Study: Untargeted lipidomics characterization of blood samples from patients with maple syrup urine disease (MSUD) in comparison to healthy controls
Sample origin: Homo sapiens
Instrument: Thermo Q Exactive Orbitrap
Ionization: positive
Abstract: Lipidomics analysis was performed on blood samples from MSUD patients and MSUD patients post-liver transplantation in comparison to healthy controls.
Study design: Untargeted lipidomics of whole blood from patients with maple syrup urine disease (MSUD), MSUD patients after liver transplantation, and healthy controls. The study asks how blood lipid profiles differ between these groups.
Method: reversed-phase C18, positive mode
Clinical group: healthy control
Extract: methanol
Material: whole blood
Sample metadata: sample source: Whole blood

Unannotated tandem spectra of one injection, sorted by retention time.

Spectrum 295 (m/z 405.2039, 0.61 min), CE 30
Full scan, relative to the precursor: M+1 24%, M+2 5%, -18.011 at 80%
Large, over 20%: 55.056, 55.086, 61.970, 71.069, 296.277, 304.209, 332.133.

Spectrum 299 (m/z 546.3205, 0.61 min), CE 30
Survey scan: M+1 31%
Large, over 20%: 76.022, 162.022, 179.049, 314.251, 356.220, 399.267. Small, up to 20%: 57.963, 130.050, 501.318, 517.328.

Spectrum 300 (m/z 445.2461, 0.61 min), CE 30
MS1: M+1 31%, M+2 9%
Large, over 20%: 59.061. Small, up to 20%: 54.903, 157.101, 442.187.

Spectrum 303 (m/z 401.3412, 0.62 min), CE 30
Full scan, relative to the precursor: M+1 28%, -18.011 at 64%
Large, over 20%: 50.437, 67.722, 75.645, 91.551, 115.732, 258.171, 401.343.

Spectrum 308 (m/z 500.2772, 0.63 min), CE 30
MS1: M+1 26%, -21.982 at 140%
Large, over 20%: 77.098, 84.912, 86.097, 91.055, 245.825, 283.879, 376.697.

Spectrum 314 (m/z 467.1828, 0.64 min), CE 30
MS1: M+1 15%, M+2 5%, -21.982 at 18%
Large, over 20%: 51.324, 55.285, 57.361, 115.741, 122.481, 127.225.

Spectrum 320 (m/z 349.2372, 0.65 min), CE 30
Large, over 20%: 137.046. Small, up to 20%: 97.029, 149.095, 177.828, 198.816, 264.809, 346.394.

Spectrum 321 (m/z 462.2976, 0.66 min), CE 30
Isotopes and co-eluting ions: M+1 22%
Large, over 20%: 66.729, 73.810, 74.548, 91.550, 91.555, 110.029, 115.593, 163.567, 184.086, 290.284.

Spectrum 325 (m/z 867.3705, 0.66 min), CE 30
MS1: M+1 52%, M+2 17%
Large, over 20%: 106.003, 251.800, 458.404, 727.103.

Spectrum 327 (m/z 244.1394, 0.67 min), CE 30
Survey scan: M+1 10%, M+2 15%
Large, over 20%: 101.009, 119.019, 137.030, 142.035, 161.066, 179.077. Small, up to 20%: 160.046, 161.029, 179.040, 184.082.

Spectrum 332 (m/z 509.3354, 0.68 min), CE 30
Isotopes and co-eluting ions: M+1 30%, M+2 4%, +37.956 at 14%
Large, over 20%: 184.073. Small, up to 20%: 96.858, 109.916, 185.130, 213.079, 277.935, 327.761, 352.254, 412.283, 471.502.

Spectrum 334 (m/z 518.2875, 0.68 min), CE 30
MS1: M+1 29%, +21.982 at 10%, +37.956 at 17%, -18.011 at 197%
Large, over 20%: 57.716, 70.442, 71.748, 72.311, 126.681, 152.987, 210.328, 279.750, 345.589, 390.808.

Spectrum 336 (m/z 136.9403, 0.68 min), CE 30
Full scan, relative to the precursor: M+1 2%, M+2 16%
Large, over 20%: 99.058, 128.963.

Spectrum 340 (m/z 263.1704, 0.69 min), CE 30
Large, over 20%: 101.009, 119.019, 161.066, 179.076. Small, up to 20%: 63.013, 129.928, 137.030, 179.042, 198.182, 255.086.

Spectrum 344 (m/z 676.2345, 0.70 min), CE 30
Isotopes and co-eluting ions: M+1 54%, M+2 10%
Large, over 20%: 557.163, 616.178. Small, up to 20%: 61.073, 63.928, 135.931, 197.209, 449.308.

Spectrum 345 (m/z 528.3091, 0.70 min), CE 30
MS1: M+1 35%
Large, over 20%: 74.089, 103.079, 128.043, 237.029, 281.105, 286.702, 359.246, 407.883.

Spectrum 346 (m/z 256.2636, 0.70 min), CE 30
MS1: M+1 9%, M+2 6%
Large, over 20%: 63.957, 63.968, 146.841, 217.218, 224.854, 256.263.

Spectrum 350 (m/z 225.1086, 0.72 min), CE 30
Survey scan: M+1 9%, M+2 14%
Large, over 20%: 119.019, 137.030, 142.035, 160.046, 161.066, 179.077. Small, up to 20%: 101.009, 124.025, 179.040, 184.082.

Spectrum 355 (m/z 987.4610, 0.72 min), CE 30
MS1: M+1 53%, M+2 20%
Large, over 20%: 179.048, 263.104, 292.818, 308.092, 477.356, 653.449, 913.982.

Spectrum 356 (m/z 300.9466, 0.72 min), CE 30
Large, over 20%: 56.415, 56.866, 83.607, 91.551, 119.859, 125.422, 136.941, 138.219, 182.502, 220.965.

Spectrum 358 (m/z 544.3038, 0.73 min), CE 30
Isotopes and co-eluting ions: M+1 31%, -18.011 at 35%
Large, over 20%: 63.036, 64.916, 112.858, 309.349, 440.878, 483.239.

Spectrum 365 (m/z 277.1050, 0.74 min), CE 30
Large, over 20%: 67.010, 68.960, 74.040, 119.957, 198.116, 277.104.

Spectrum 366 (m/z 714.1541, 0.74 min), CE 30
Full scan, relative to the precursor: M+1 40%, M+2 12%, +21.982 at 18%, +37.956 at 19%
Large, over 20%: 70.780, 85.490, 91.555, 96.106, 114.337, 191.548, 220.706, 223.711, 300.665, 463.069.

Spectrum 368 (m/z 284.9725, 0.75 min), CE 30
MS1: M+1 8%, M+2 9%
Large, over 20%: 53.118, 62.930, 84.937, 91.551, 91.556, 158.370, 177.513, 181.559, 222.374, 264.135.

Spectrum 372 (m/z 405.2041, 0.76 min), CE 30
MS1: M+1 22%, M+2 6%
Large, over 20%: 82.135, 91.556, 115.461, 135.590, 218.247.

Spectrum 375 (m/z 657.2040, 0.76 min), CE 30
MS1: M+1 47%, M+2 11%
Large, over 20%: 557.163, 616.179. Small, up to 20%: 134.912, 434.476, 625.208.

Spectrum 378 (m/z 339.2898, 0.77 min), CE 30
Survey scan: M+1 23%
Large, over 20%: 81.071, 115.017, 168.145, 173.160, 217.953, 247.928, 279.232.

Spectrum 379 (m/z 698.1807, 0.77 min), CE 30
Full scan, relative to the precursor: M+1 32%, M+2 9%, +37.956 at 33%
Large, over 20%: 67.027, 78.939, 173.888, 203.134, 284.889, 348.336, 398.053, 425.366.

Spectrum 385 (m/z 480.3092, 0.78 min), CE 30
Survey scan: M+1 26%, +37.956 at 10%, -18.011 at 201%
Large, over 20%: 128.954, 193.029, 236.180, 267.896, 281.019, 308.295, 368.449, 427.953, 475.247.

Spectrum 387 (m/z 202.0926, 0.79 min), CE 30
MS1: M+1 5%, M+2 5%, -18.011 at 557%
Large, over 20%: 70.993, 90.027, 119.020, 142.035, 160.046.

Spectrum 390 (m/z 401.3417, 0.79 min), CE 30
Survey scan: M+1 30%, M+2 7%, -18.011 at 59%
Large, over 20%: 110.883, 202.836, 336.282, 401.343.

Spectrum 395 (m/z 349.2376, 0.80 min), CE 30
Large, over 20%: 137.046. Small, up to 20%: 117.984, 138.853, 146.148, 292.167.

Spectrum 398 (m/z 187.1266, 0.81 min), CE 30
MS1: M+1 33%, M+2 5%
Large, over 20%: 88.022, 104.993, 187.127. Small, up to 20%: 51.952.

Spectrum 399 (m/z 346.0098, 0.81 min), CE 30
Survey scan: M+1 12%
Large, over 20%: 112.100, 143.875, 152.141, 241.252.

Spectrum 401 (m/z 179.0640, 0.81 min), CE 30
Large, over 20%: 179.064. Small, up to 20%: 79.449, 148.395.

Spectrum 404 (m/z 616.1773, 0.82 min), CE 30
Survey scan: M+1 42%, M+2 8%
Large, over 20%: 557.164, 616.177. Small, up to 20%: 61.907, 80.896, 83.866, 158.067, 371.055, 497.727, 498.150.

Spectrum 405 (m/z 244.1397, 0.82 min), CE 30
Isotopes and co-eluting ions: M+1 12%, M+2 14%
Large, over 20%: 101.009, 119.019, 137.030, 142.035, 161.066, 179.077. Small, up to 20%: 124.025, 160.046, 179.041, 184.082.

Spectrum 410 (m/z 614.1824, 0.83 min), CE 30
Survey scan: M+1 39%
Large, over 20%: 52.244, 59.482, 66.765, 69.756, 71.599, 105.427, 118.028, 138.122, 276.421, 614.176.

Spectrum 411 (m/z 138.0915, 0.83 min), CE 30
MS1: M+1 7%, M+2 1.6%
Large, over 20%: 138.092. Small, up to 20%: 78.893.

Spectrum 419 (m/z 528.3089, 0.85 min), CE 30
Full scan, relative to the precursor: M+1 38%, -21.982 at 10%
Large, over 20%: 53.921, 54.984, 190.125, 347.761, 458.036.

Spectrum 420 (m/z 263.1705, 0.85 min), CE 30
Large, over 20%: 119.019, 137.030, 161.066, 179.077. Small, up to 20%: 53.084, 96.981.

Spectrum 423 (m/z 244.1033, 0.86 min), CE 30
Large, over 20%: 101.009, 119.019, 137.030, 142.035, 160.046, 161.066, 179.077. Small, up to 20%: 124.025, 143.055, 179.040.

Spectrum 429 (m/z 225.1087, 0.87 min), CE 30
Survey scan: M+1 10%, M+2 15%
Large, over 20%: 101.009, 119.019, 137.030, 142.035, 160.046, 161.066. Small, up to 20%: 124.025, 179.041, 179.077, 184.081.

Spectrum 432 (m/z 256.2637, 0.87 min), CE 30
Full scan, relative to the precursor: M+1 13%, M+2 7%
Large, over 20%: 93.872, 110.151, 256.264.

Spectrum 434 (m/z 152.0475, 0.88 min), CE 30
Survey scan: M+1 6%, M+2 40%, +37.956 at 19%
Large, over 20%: 59.074, 152.048. Small, up to 20%: 52.914, 58.066, 87.974, 124.076.

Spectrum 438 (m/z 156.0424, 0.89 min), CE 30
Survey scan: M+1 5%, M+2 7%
Large, over 20%: 110.072, 156.042. Small, up to 20%: 74.097, 112.113, 130.063.

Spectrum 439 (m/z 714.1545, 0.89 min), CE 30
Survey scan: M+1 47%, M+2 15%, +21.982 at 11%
Large, over 20%: 72.038, 251.088, 362.255, 628.945, 646.953.

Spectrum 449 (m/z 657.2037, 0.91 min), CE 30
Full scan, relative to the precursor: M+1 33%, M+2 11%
Large, over 20%: 557.165, 616.176. Small, up to 20%: 243.103, 278.953.

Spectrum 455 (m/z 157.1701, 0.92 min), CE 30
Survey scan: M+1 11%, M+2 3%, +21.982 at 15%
Large, over 20%: 157.170. Small, up to 20%: 60.168, 63.325, 66.277, 71.707, 77.799, 91.554, 93.367, 142.060.

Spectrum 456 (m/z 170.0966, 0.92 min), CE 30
Large, over 20%: 170.097. Small, up to 20%: 112.113.

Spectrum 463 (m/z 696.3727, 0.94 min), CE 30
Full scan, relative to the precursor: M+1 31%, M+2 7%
Large, over 20%: 71.977, 89.042, 116.050, 341.305, 400.109, 421.995.

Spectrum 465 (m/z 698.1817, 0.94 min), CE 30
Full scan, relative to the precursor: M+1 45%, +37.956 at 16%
Large, over 20%: 62.055, 73.949, 158.980, 161.132.

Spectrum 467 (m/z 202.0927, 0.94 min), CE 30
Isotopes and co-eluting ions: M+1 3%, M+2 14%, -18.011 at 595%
Large, over 20%: 119.020, 142.035, 160.045, 178.055, 193.814.

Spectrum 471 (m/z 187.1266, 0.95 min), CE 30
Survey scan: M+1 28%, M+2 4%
Large, over 20%: 88.022, 91.552, 187.127. Small, up to 20%: 53.222, 62.241, 70.187, 104.993, 115.233, 120.460.

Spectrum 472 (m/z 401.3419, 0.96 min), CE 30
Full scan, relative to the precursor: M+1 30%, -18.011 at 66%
Large, over 20%: 345.743, 359.846, 361.419, 365.276, 369.129, 381.751, 398.227, 401.341.

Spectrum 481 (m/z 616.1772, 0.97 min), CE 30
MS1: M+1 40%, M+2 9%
Large, over 20%: 557.163, 616.177. Small, up to 20%: 104.887, 157.806, 446.397.

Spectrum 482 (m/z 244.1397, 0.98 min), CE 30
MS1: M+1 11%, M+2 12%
Large, over 20%: 101.009, 119.019, 137.030, 142.035, 160.046, 161.066, 179.077. Small, up to 20%: 124.024, 179.040, 184.083.

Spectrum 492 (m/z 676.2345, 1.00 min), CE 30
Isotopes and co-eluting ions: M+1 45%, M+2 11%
Large, over 20%: 557.164, 616.177. Small, up to 20%: 143.021, 206.195.

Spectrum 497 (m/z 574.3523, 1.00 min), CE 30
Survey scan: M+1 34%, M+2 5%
Large, over 20%: 144.012, 162.022, 179.048, 323.695, 427.299, 468.094. Small, up to 20%: 76.022, 144.886.

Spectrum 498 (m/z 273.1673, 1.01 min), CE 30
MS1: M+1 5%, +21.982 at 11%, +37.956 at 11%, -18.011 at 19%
Large, over 20%: 91.555, 273.167. Small, up to 20%: 51.979, 68.238, 77.501, 97.307, 114.678, 165.347, 196.340, 248.781.
